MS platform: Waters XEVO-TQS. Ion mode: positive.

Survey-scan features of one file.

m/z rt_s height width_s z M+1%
542.583 772 8.1e6 22 - -
571.258 772 7.9e6 13 - -
430.382 772 7.7e6 47 - -
363.241 772 7.7e6 22 - -
571.450 772 7.6e6 41 - -
750.536 772 7.3e6 19 - -
362.857 775 1.0e7 22 - -
750.664 775 8.9e6 28 - -
331.431 778 8.4e6 22 - -
334.887 778 8.2e6 22 - -
408.301 778 8.0e6 25 - -
536.823 778 7.3e6 19 - -
334.759 785 9.2e6 51 - -
541.879 785 8.7e6 133 - -
335.143 788 8.5e6 70 - -
759.369 788 7.4e6 25 - -
388.907 794 1.0e7 22 - -
686.915 797 9.3e6 117 - -
759.433 797 7.5e6 35 - -
571.130 804 7.9e6 66 - -
759.689 807 8.3e6 44 - -
686.723 810 9.0e6 89 - -
571.258 810 8.2e6 19 - -
429.998 810 8.1e6 25 - -
759.881 816 9.1e6 89 - -
686.403 816 8.4e6 35 - -
429.870 816 7.5e6 16 - -
335.207 823 8.5e6 22 - -
759.625 826 8.6e6 60 - -
334.887 826 7.3e6 25 - -
141.719 829 1.0e7 25 - -
141.783 829 8.6e6 63 - -
335.079 829 8.1e6 35 - -
141.911 832 1.0e7 63 - -
457.521 832 9.7e6 51 - -
401.644 832 7.5e6 19 - -
124.054 835 8.8e6 28 - -
757.321 842 8.6e6 32 - -
571.194 842 8.6e6 117 - -
686.467 842 8.4e6 47 - -
759.241 845 8.4e6 38 - -
97.940 845 8.1e6 47 - -
198.876 845 8.0e6 44 - -
182.875 845 7.7e6 32 - -
123.862 848 9.5e6 57 - -
363.113 848 8.2e6 22 - -
138.583 848 8.0e6 16 - -
571.322 854 8.6e6 32 - -
570.746 857 9.0e6 47 - -
199.004 857 8.4e6 25 - -
183.003 857 6.9e6 22 - -
142.039 861 9.2e6 60 - -
124.118 861 8.4e6 60 - -
123.926 864 1.0e7 57 - -
141.975 867 9.3e6 54 - -
488.563 870 8.7e6 44 - -
571.130 870 8.5e6 25 - -
686.723 876 9.8e6 16 - -
389.163 876 9.0e6 63 - -
139.159 876 8.6e6 47 - -
